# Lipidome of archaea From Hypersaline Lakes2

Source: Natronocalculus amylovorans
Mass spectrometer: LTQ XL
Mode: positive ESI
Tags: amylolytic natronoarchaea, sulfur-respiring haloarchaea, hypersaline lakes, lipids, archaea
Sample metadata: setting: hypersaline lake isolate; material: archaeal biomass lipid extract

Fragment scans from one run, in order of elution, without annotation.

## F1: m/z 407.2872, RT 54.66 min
360.123 100
361.203 27
362.221 3
405.210 2
388.925 2

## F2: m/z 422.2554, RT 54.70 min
420.061 100
404.888 61
403.098 56
239.018 35
403.928 20
362.986 18
376.886 14
414.740 14
375.005 13
376.014 12
406.048 11
352.964 11
385.047 9
374.228 8
354.788 6
275.780 6
386.024 6
386.736 5

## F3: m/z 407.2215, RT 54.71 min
360.128 100
361.210 23
362.257 3
388.923 1
405.067 1
363.135 1
387.937 1

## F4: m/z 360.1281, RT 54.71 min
342.797 100
250.849 16
341.368 5

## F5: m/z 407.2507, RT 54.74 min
360.199 100
361.171 24
362.197 3
388.927 2
363.187 1

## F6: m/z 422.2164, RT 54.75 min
420.063 100
405.114 78
239.171 70
403.259 60
404.246 31
361.127 20
376.103 18
384.993 17
352.966 17
374.967 16
414.809 16
363.084 13
387.002 12
378.205 11
376.878 11
349.248 10
335.241 8
275.962 8

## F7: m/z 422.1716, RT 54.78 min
420.155 100
405.007 58
402.872 57
239.043 32
404.002 28
363.005 22
376.139 21
86.048 19
386.930 15
376.981 14
414.801 12
352.901 11
374.162 11
374.933 9
240.093 9
360.155 8
249.138 7
385.025 6

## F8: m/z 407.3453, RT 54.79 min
360.119 100
361.193 26
362.220 3
388.997 2

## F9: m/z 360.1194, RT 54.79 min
342.949 100
300.755 26
319.216 13
344.008 10

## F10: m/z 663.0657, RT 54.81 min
607.137 100
551.032 16
608.090 12
552.094 2
644.229 1

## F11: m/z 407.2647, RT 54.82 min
360.157 100
361.202 26
362.189 3
405.268 2
388.936 1
363.190 1

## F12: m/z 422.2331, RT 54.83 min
420.010 100
405.032 75
239.107 45
404.039 43
402.949 39
86.065 30
375.882 22
376.961 22
363.008 20
414.763 18
402.034 17
384.955 14
386.934 13
360.843 12
341.220 10
171.024 9
377.955 9
352.791 8
